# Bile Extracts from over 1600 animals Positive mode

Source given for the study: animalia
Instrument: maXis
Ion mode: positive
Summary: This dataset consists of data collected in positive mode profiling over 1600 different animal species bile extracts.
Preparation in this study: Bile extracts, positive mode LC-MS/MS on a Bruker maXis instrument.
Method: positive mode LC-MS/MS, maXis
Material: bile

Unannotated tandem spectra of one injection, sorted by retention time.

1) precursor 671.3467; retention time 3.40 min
671.348   100
613.337   11
614.350   7
421.233   5
464.160   4
162.099   3
382.889   3
365.112   3
167.051   3
363.155   3

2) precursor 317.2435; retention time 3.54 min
255.113   100
256.094   98
241.097   38
302.107   29
228.104   26
227.119   22
162.055   20
200.107   18
240.086   16
212.106   16

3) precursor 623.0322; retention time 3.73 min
540.007   100
623.031   94
477.989   40
558.018   35
455.987   25
475.995   23
393.970   21
413.981   16
331.956   14
415.971   14

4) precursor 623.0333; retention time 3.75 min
540.006   100
623.033   90
477.987   41
558.017   36
393.970   24
475.995   22
455.989   20
415.972   14
331.953   13
413.978   12

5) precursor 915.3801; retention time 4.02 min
469.182   100
199.021   59
470.184   26
293.151   11
311.161   7
471.183   5
412.283   5
271.168   4
469.074   4
430.299   3

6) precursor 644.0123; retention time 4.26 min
554.247   100
555.218   15
555.251   15
337.242   14
644.014   11
337.124   10
462.256   10
572.229   8
199.153   8
552.225   7

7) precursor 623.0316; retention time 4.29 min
540.005   100
623.032   99
477.989   42
558.017   33
393.970   22
475.993   20
455.986   19
413.974   15
541.010   13
415.973   12

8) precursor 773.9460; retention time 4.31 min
462.266   100
480.276   43
463.270   29
498.285   24
337.250   19
481.280   12
516.300   10
464.268   7
499.289   7
338.257   5

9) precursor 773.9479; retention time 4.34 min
462.263   100
480.274   44
463.269   23
337.254   23
498.278   22
184.072   15
499.290   14
464.271   14
481.286   13
538.255   11

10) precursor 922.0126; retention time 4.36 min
922.017   100
462.273   17
337.257   10
480.278   9
517.279   6
463.263   6
554.254   4
789.991   4
301.134   4
184.066   3

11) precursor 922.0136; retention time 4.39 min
922.019   100
430.289   11
301.138   7
488.297   5
412.274   5
431.291   4
302.142   4
789.990   4
337.258   3
444.271   2

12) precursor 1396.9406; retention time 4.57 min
466.315   100
931.628   35
430.294   34
467.319   28
448.305   27
932.631   21
412.284   10
431.298   10
449.309   8
933.637   6

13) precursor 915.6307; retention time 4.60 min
412.283   100
430.294   77
414.297   31
413.286   26
337.254   26
431.297   22
448.303   16
466.315   14
472.305   11
432.308   10

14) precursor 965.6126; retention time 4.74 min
412.284   100
430.293   77
464.280   60
337.243   24
431.300   21
488.301   20
413.290   19
472.301   17
448.305   16
466.307   15

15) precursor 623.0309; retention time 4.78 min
623.032   100
540.004   89
477.988   37
558.016   30
475.993   22
393.967   19
455.987   18
415.970   15
413.977   12
541.010   11

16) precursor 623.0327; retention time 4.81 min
540.006   100
623.031   85
477.990   43
558.015   34
475.993   26
393.969   24
455.986   19
413.976   18
331.954   14
541.008   13

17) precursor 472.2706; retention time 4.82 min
470.287   100
470.230   24
126.025   21
208.060   15
469.267   13
189.136   11
452.267   10
109.104   9
179.139   8
157.104   7

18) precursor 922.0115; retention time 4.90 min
472.304   100
922.011   69
473.303   36
470.279   8
474.310   7
301.148   6
471.237   5
473.220   5
471.181   4

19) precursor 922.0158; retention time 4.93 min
922.006   100
472.303   16
301.142   11
473.304   7
470.242   5
470.287   5
544.272   4
789.959   4
494.289   4
241.069   3

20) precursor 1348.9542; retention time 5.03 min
432.309   100
450.320   79
414.299   60
899.636   38
433.312   29
900.639   23
451.323   22
415.302   17
901.641   7
434.316   4

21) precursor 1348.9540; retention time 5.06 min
432.309   100
450.320   70
414.298   61
433.313   28
899.636   22
451.324   20
415.302   17
900.640   13
434.316   5
901.641   4

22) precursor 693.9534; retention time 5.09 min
414.299   100
415.302   31
488.272   26
486.255   22
506.277   20
432.312   17
489.272   11
504.268   10
339.268   9
472.308   8

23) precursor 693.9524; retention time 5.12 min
414.298   100
488.268   36
415.303   29
506.276   27
432.307   14
469.298   12
489.268   11
339.266   10
507.281   8
469.799   7

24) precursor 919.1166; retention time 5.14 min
472.302   100
473.306   20
414.299   11
450.319   9
432.310   7
415.302   3
451.322   3

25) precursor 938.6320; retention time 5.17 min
489.314   100
472.303   98
488.299   38
487.308   36
490.312   32
473.303   29
414.299   18
506.274   14
494.292   14
415.305   9

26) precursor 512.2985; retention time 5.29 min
512.299   100
450.301   12
510.287   8
484.275   5
488.266   5
494.276   5
225.162   4
145.100   4
321.259   4
494.247   4

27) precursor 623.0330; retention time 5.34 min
540.007   100
623.031   88
477.989   41
558.017   33
475.994   29
393.970   24
455.987   24
415.972   16
413.977   14
331.953   14

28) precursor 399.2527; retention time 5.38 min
337.201   100
319.194   24
184.075   19
199.074   15
331.216   15
338.204   12
339.216   11
163.016   10
355.211   9
98.985   9

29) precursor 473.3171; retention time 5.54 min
473.315   100
417.228   10
471.298   9
160.113   6
189.166   6
143.087   6
295.207   5
189.125   5
319.182   5
198.143   5

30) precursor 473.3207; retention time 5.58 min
473.320   100
337.194   8
112.077   6
454.301   6
167.092   6
397.279   5
471.269   5
135.005   4
182.033   4
454.257   4

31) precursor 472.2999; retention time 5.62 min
472.297   100
454.291   12
184.075   9
455.300   9
159.127   7
145.101   6
416.317   5
253.989   5
147.124   5
102.054   4

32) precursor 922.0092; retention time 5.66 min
922.016   100
146.977   15
806.557   9
472.297   7
301.151   7
337.276   7
478.326   4
175.035   4
185.071   4
623.475   4

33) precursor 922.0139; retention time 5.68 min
922.018   100
184.073   15
806.568   8
146.984   7
518.330   7
472.301   6
780.543   6
301.122   5
494.284   5
806.523   5

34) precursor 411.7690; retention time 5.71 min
337.208   100
339.219   24
187.148   15
357.236   14
161.130   13
184.067   13
319.203   13
355.215   13
147.113   12
217.193   12

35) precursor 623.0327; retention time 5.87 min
540.006   100
623.033   97
477.988   35
558.015   32
475.994   21
393.973   20
455.981   18
541.007   15
415.975   13
331.954   12

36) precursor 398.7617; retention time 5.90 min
337.204   100
338.206   21
319.194   15
355.214   15
163.012   13
199.075   9
331.203   9
125.001   8
339.206   7
313.198   5

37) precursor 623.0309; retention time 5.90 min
540.001   100
623.030   94
477.989   55
558.019   34
475.992   26
455.987   25
393.965   23
413.981   17
541.010   16
415.971   14

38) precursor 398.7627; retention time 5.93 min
337.204   100
338.209   21
319.192   15
355.216   15
163.019   15
331.212   13
184.072   9
313.199   5
181.026   5
124.998   5

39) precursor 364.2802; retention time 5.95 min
364.279   100
128.111   8
102.085   7
302.186   6
245.098   5

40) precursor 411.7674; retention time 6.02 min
337.206   100
339.217   29
338.211   22
355.220   18
163.010   13
184.073   12
338.188   12
319.200   11
321.187   9
321.210   8

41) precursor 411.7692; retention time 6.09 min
337.202   100
339.220   63
338.204   37
357.225   30
163.017   28
319.192   21
355.216   13
341.204   12
184.063   12
337.140   10

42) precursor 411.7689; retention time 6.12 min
337.202   100
339.220   30
163.017   26
355.212   26
338.206   23
319.192   20
357.225   17
124.998   15
184.074   13
343.190   11

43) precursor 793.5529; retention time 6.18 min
184.074   100
780.547   14
146.981   8
747.489   6
502.333   6
185.077   5
623.500   5
606.563   4
781.540   4
721.491   4

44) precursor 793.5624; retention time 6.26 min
184.074   100
146.981   12
780.557   11
781.551   8
185.074   5
747.492   5
721.475   4
623.501   4
504.350   4
502.333   4

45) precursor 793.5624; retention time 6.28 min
184.073   100
780.548   13
146.982   9
721.471   7
185.078   6
747.496   6
623.502   5
781.560   5
502.324   4
504.347   4

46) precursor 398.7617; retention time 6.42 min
337.204   100
338.205   17
319.191   17
355.214   16
331.211   14
163.015   11
184.076   8
125.000   7
181.028   7
313.196   6

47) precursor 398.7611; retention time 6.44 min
337.205   100
338.209   17
319.193   13
355.210   13
163.014   10
331.210   10
184.071   8
181.026   6
339.216   5
125.000   5

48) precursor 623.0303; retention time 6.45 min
540.006   100
623.030   95
477.984   35
558.015   30
393.966   24
475.989   20
455.980   18
413.980   16
351.959   13
541.014   12

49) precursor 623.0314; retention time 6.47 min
540.005   100
623.031   99
393.967   31
558.018   31
477.991   29
475.992   24
455.986   23
415.977   23
413.980   20
351.961   12

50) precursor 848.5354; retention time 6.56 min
780.553   100
146.981   79
597.485   61
721.476   60
781.554   51
184.077   39
597.443   30
598.492   25
780.464   24
575.509   22

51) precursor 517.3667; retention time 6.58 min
517.369   100
337.201   17
184.072   15
478.324   6
124.997   5
104.105   4
319.192   3
163.015   2
479.336   2
339.219   2

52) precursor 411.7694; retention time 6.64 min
337.204   100
339.222   29
355.211   17
338.211   17
319.194   16
163.017   15
337.143   13
357.230   13
184.075   9
125.001   9

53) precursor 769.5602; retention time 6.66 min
184.073   100
758.570   12
759.568   7
721.478   7
146.983   6
597.478   6
185.074   5
722.476   3

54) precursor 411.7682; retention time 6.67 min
337.203   100
339.217   26
338.204   17
355.215   16
163.012   12
357.228   9
319.193   9
124.998   8
181.029   8
184.078   5

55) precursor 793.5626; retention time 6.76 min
184.073   100
780.554   11
146.982   8
185.076   7
781.548   6
721.477   5
623.498   4
747.501   4
597.481   4

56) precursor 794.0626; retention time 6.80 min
184.073   100
780.550   10
146.981   5
185.075   5
781.548   5
747.494   4
623.504   4
721.480   4

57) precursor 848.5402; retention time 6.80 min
780.553   100
146.980   84
721.483   55
781.554   51
597.479   42
721.438   31
598.488   29
184.076   27
722.479   19
575.497   17

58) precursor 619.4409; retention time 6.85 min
619.439   100
540.007   46
477.988   15
393.966   11
558.013   11
455.988   9
475.993   9
415.966   7
331.949   6
413.980   6

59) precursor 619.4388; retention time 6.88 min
540.006   100
619.436   97
477.992   42
558.016   35
475.997   26
413.978   19
331.953   19
393.963   17
455.988   15
541.008   12

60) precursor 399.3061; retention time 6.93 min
399.305   100
337.204   41
338.208   9
355.217   6
163.016   6
319.194   6
125.001   6
184.072   5
331.208   5
360.218   3
